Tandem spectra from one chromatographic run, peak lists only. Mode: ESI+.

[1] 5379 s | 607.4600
<peaks>
175.1329: 100
177.1122: 16
233.1746: 45
285.0092: 19
355.0691: 19
389.2508: 23
447.2920: 26
505.3346: 24
563.3762: 19
605.3930: 12
</peaks>

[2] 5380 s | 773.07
<peaks>
233.1745: 100
291.2163: 26
383.2035: 24
413.2649: 24
505.3323: 26
563.3749: 23
621.4166: 22
679.4609: 25
737.5018: 26
771.4882: 49
</peaks>

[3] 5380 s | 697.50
<peaks>
233.1745: 79
389.2503: 84
447.2921: 100
505.3342: 89
563.3760: 85
564.3794: 26
621.4180: 81
622.4216: 27
679.4595: 73
680.4620: 31
</peaks>

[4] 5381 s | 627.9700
<peaks>
175.1329: 33
227.2004: 100
228.2037: 16
233.1743: 17
422.8028: 59
447.2924: 13
467.8015: 24
481.8174: 21
485.8112: 33
621.4185: 13
</peaks>

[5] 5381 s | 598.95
<peaks>
291.2157: 51
313.2733: 58
327.2890: 48
413.2653: 51
425.7362: 42
425.8266: 59
447.2926: 42
481.8172: 100
482.8165: 42
565.5198: 46
</peaks>

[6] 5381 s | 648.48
<peaks>
233.1744: 100
291.2159: 23
347.1772: 20
389.2513: 20
426.7976: 20
441.2914: 39
447.2914: 33
505.3331: 24
563.3768: 34
621.4182: 40
</peaks>

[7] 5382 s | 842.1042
<peaks>
117.0913: 100
175.1329: 64
389.2505: 42
447.2921: 53
505.3340: 52
563.3755: 54
621.4180: 57
679.4614: 52
737.5012: 50
795.5425: 48
</peaks>

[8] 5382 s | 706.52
<peaks>
227.2003: 52
233.1743: 100
291.2152: 27
389.2509: 26
447.2926: 34
467.3088: 23
505.3345: 31
563.3761: 30
621.4175: 36
679.4600: 37
</peaks>

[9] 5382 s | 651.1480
<peaks>
149.0230: 16
157.1223: 44
159.1377: 9
174.0714: 10
175.1327: 100
176.1359: 12
177.1120: 10
233.1742: 44
291.2162: 8
621.4160: 9
</peaks>

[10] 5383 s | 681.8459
<peaks>
157.1223: 28
175.1328: 81
233.1745: 41
359.0280: 22
447.2932: 26
495.2653: 52
505.3342: 27
563.3754: 27
621.4186: 29
679.4597: 100
</peaks>

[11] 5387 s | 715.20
<peaks>
227.2003: 37
233.1745: 100
291.2156: 26
309.2268: 15
389.2502: 20
447.2928: 26
505.3335: 25
563.3754: 25
621.4182: 30
679.4575: 28
</peaks>

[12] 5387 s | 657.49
<peaks>
233.1744: 100
234.1780: 15
291.2162: 26
309.2267: 17
367.2693: 15
389.2497: 23
447.2920: 31
505.3335: 34
563.3753: 29
621.4177: 35
</peaks>

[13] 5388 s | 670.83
<peaks>
149.0232: 49
157.1222: 44
175.1328: 100
227.2001: 61
233.1744: 49
285.0088: 29
359.0273: 28
447.2916: 28
505.3340: 27
621.4180: 25
</peaks>

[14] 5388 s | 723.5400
<peaks>
233.1745: 100
291.2130: 20
367.2684: 17
389.2506: 34
447.2928: 44
505.3339: 44
563.3763: 45
621.4176: 48
679.4608: 42
680.4657: 18
</peaks>

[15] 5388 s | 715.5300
<peaks>
227.2004: 31
233.1744: 100
291.2158: 21
367.2675: 15
389.2503: 20
447.2924: 30
505.3347: 27
563.3756: 31
621.4180: 29
679.4601: 31
</peaks>

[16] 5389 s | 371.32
<peaks>
111.0443: 13
129.0547: 18
268.9775: 12
285.0092: 100
286.0094: 26
287.0066: 16
299.0612: 8
355.0693: 20
356.0696: 8
357.0671: 5
</peaks>

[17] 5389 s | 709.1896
<peaks>
157.1222: 41
159.1378: 12
175.1327: 100
176.1358: 13
227.2001: 36
233.1739: 48
291.2162: 12
621.4180: 12
679.4575: 16
707.4883: 37
</peaks>

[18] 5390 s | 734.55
<peaks>
227.2000: 13
233.1745: 100
291.2166: 22
367.2686: 14
389.2492: 17
447.2927: 22
505.3338: 24
563.3763: 24
621.4164: 30
679.4591: 27
</peaks>

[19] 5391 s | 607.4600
<peaks>
175.1326: 100
177.1120: 39
219.2097: 13
233.1743: 43
313.1972: 14
389.2502: 37
447.2914: 48
505.3331: 37
563.3752: 30
605.3873: 16
</peaks>

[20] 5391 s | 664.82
<peaks>
233.1743: 99
359.0275: 76
439.2025: 27
447.2919: 32
495.2650: 100
496.2682: 41
505.3340: 35
551.3295: 24
563.3763: 31
621.4170: 32
</peaks>

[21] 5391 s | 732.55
<peaks>
233.1744: 100
234.1773: 12
291.2162: 24
367.2681: 12
447.2936: 16
505.3337: 14
563.3760: 14
621.4177: 18
679.4587: 19
730.0006: 18
</peaks>

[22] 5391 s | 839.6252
<peaks>
117.0912: 100
157.1222: 31
175.1329: 61
233.1750: 23
447.2905: 26
505.3355: 26
621.4178: 28
679.4604: 30
737.4988: 28
795.5378: 30
</peaks>

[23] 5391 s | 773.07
<peaks>
233.1746: 100
291.2157: 30
383.2027: 43
447.2935: 31
505.3335: 21
563.3741: 30
621.4146: 28
679.4576: 34
737.4965: 35
771.4829: 84
</peaks>

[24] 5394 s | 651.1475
<peaks>
149.0233: 17
157.1223: 40
159.1379: 10
175.1328: 100
176.1363: 11
233.1745: 42
263.0804: 8
291.2160: 8
447.2925: 7
621.4167: 8
</peaks>

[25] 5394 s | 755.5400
<peaks>
233.1744: 60
331.2083: 31
389.2502: 82
447.2923: 100
505.3340: 93
563.3762: 88
621.4176: 87
679.4591: 77
737.5014: 71
738.5045: 34
</peaks>

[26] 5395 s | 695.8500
<peaks>
233.1739: 80
291.2149: 23
331.2095: 32
389.2508: 90
447.2919: 100
505.3346: 95
563.3755: 77
621.4168: 66
622.4193: 24
679.4587: 52
</peaks>

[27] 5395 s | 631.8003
<peaks>
149.0233: 22
157.1222: 39
175.1328: 100
233.1743: 47
377.8061: 26
413.2653: 35
422.8033: 98
423.8047: 26
485.8104: 24
505.3330: 18
</peaks>

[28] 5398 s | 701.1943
<peaks>
157.1222: 18
175.1328: 47
233.1745: 25
389.2503: 14
447.2922: 20
505.3342: 22
563.3762: 21
621.4184: 23
679.4596: 24
699.4760: 100
</peaks>

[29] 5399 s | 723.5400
<peaks>
157.1222: 43
175.1328: 100
233.1746: 45
389.2506: 32
447.2924: 42
505.3342: 40
563.3764: 34
621.4186: 39
679.4593: 37
680.4627: 14
</peaks>

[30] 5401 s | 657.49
<peaks>
227.2002: 24
233.1746: 100
291.2166: 32
389.2489: 26
441.2983: 21
447.2934: 34
505.3334: 25
563.3744: 37
621.4186: 39
655.3577: 24
</peaks>

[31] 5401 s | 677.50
<peaks>
149.0231: 12
157.1223: 37
175.1328: 100
176.1363: 12
233.1746: 46
389.2507: 13
447.2922: 17
505.3350: 17
563.3760: 18
621.4156: 17
</peaks>

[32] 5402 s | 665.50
<peaks>
233.1744: 99
359.0279: 100
389.2508: 43
447.2922: 54
495.2658: 70
496.2683: 35
505.3343: 45
563.3766: 50
621.4181: 49
663.4608: 29
</peaks>

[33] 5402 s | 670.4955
<peaks>
149.0234: 47
157.1223: 39
175.1329: 100
227.2003: 49
233.1745: 49
285.0091: 32
355.0697: 25
359.0279: 27
447.2927: 28
563.3765: 24
</peaks>

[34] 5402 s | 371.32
<peaks>
111.0444: 21
129.0547: 28
147.0651: 6
268.9776: 13
285.0093: 100
286.0096: 28
287.0067: 16
299.0612: 9
355.0695: 20
356.0698: 6
</peaks>

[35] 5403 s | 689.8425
<peaks>
149.0230: 15
157.1223: 40
175.1328: 100
233.1746: 47
389.2500: 16
447.2924: 21
505.3348: 23
563.3751: 18
621.4196: 18
679.4590: 22
</peaks>

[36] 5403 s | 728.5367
<peaks>
157.1223: 41
175.1328: 100
233.1744: 48
389.2502: 62
447.2922: 69
505.3336: 70
563.3758: 63
621.4186: 61
622.4175: 37
679.4580: 55
</peaks>

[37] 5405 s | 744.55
<peaks>
233.1746: 90
299.0615: 68
389.2507: 59
447.2927: 75
505.3338: 79
563.3756: 77
621.4170: 83
679.4601: 91
737.5018: 100
738.5046: 43
</peaks>

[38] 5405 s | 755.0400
<peaks>
233.1745: 68
331.2091: 34
389.2503: 80
447.2919: 100
505.3336: 92
563.3755: 94
621.4177: 92
622.4201: 32
679.4585: 95
737.5015: 63
</peaks>

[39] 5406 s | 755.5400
<peaks>
233.1744: 49
331.2082: 33
389.2502: 79
447.2923: 100
505.3338: 93
563.3760: 88
621.4174: 85
679.4593: 80
737.5005: 71
738.5054: 30
</peaks>

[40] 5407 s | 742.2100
<peaks>
233.1745: 66
299.0612: 100
359.0280: 48
389.2506: 33
447.2922: 47
505.3341: 44
563.3763: 46
621.4185: 51
679.4597: 52
737.5019: 57
</peaks>

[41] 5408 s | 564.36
<peaks>
172.0943: 15
175.1328: 16
177.1120: 15
282.2783: 18
310.3091: 15
407.8165: 64
423.8324: 17
425.8270: 99
443.8383: 27
481.8163: 100
</peaks>

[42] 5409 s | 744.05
<peaks>
233.1743: 93
299.0611: 100
359.0280: 49
389.2502: 53
447.2920: 69
505.3336: 63
563.3757: 61
621.4172: 69
679.4587: 82
737.5018: 84
</peaks>

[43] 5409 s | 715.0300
<peaks>
227.2003: 30
233.1743: 100
291.2159: 27
309.2270: 14
367.2679: 17
447.2926: 19
505.3345: 20
563.3766: 22
621.4188: 20
679.4589: 24
</peaks>

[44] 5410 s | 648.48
<peaks>
203.0920: 23
231.1158: 23
233.1745: 100
291.2149: 24
389.2504: 19
441.2892: 39
447.2924: 31
505.3337: 26
563.3786: 26
621.4191: 35
</peaks>

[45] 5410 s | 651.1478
<peaks>
149.0232: 14
157.1223: 42
159.1379: 9
175.1328: 100
176.1361: 12
177.1117: 8
233.1745: 38
234.1780: 8
263.0809: 8
291.2157: 10
</peaks>

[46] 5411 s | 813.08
<peaks>
233.1747: 86
389.2503: 74
447.2927: 100
505.3340: 89
563.3759: 88
621.4167: 93
679.4587: 94
737.5005: 90
795.5427: 81
796.5460: 37
</peaks>

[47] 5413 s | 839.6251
<peaks>
117.0912: 100
157.1222: 32
175.1328: 56
233.1746: 22
447.2909: 14
505.3343: 14
621.4190: 15
679.4594: 19
737.4999: 18
795.5413: 18
</peaks>

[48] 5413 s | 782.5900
<peaks>
233.1744: 81
389.2501: 71
393.2975: 51
447.2923: 88
505.3342: 84
563.3760: 78
621.4175: 85
679.4589: 100
737.5008: 77
738.5062: 33
</peaks>

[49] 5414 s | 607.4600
<peaks>
175.1328: 100
177.1119: 24
219.2104: 14
233.1743: 43
285.0084: 24
355.0689: 21
389.2509: 24
447.2916: 32
505.3341: 26
563.3760: 24
</peaks>

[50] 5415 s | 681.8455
<peaks>
157.1222: 41
175.1328: 100
233.1744: 49
447.2929: 25
495.2650: 45
496.2680: 22
505.3338: 26
563.3757: 27
621.4185: 28
679.4592: 71
</peaks>

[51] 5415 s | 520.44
<peaks>
149.0448: 20
167.0552: 16
177.1119: 13
225.0427: 12
281.0503: 10
299.0612: 100
300.0616: 35
301.0591: 19
344.9754: 24
423.8331: 10
</peaks>

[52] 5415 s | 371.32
<peaks>
111.0444: 20
129.0547: 26
147.0651: 5
268.9773: 12
285.0092: 100
286.0096: 27
287.0070: 18
299.0614: 9
355.0694: 20
356.0697: 7
</peaks>

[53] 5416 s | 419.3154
<peaks>
57.0707: 30
71.0863: 59
85.1018: 33
121.0651: 4
149.0233: 100
150.0267: 9
</peaks>

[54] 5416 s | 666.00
<peaks>
233.1742: 47
285.0093: 19
359.0280: 100
360.0283: 23
389.2500: 33
447.2922: 43
495.2644: 26
505.3340: 30
563.3765: 33
621.4188: 30
</peaks>

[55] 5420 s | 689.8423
<peaks>
149.0234: 18
157.1223: 39
175.1329: 100
233.1745: 45
389.2505: 12
447.2928: 19
505.3344: 19
563.3765: 18
621.4183: 20
679.4595: 19
</peaks>

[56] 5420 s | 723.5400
<peaks>
233.1746: 98
291.2175: 27
331.2090: 27
389.2506: 68
447.2919: 85
505.3344: 81
563.3759: 74
621.4182: 79
679.4599: 100
721.4797: 27
</peaks>

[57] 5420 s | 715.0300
<peaks>
227.2001: 23
233.1746: 100
291.2160: 26
367.2693: 17
389.2500: 16
447.2917: 23
505.3352: 23
563.3751: 21
621.4163: 23
679.4600: 24
</peaks>

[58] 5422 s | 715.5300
<peaks>
227.2003: 35
233.1746: 100
291.2161: 30
309.2264: 15
389.2506: 24
447.2917: 30
505.3350: 30
563.3765: 34
621.4178: 33
679.4596: 36
</peaks>

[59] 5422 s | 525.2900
<peaks>
377.8055: 6
407.8165: 13
420.8081: 18
422.8030: 26
425.8269: 24
426.8283: 9
443.8375: 7
481.8165: 14
482.8172: 6
525.2870: 100
</peaks>

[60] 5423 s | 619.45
<peaks>
175.1329: 100
176.1363: 13
233.1741: 48
389.2506: 12
447.2924: 18
493.8384: 14
495.8334: 28
505.3339: 15
563.3763: 18
619.4411: 31
</peaks>

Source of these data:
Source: Theonella swinhoei
Acquired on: Q Exactive
Preparation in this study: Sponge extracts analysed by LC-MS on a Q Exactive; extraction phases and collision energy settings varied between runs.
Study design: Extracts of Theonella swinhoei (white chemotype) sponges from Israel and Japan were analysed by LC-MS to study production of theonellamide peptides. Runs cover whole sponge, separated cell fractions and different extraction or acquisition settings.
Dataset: Theonella swinhoei (white chemotype)
Accession: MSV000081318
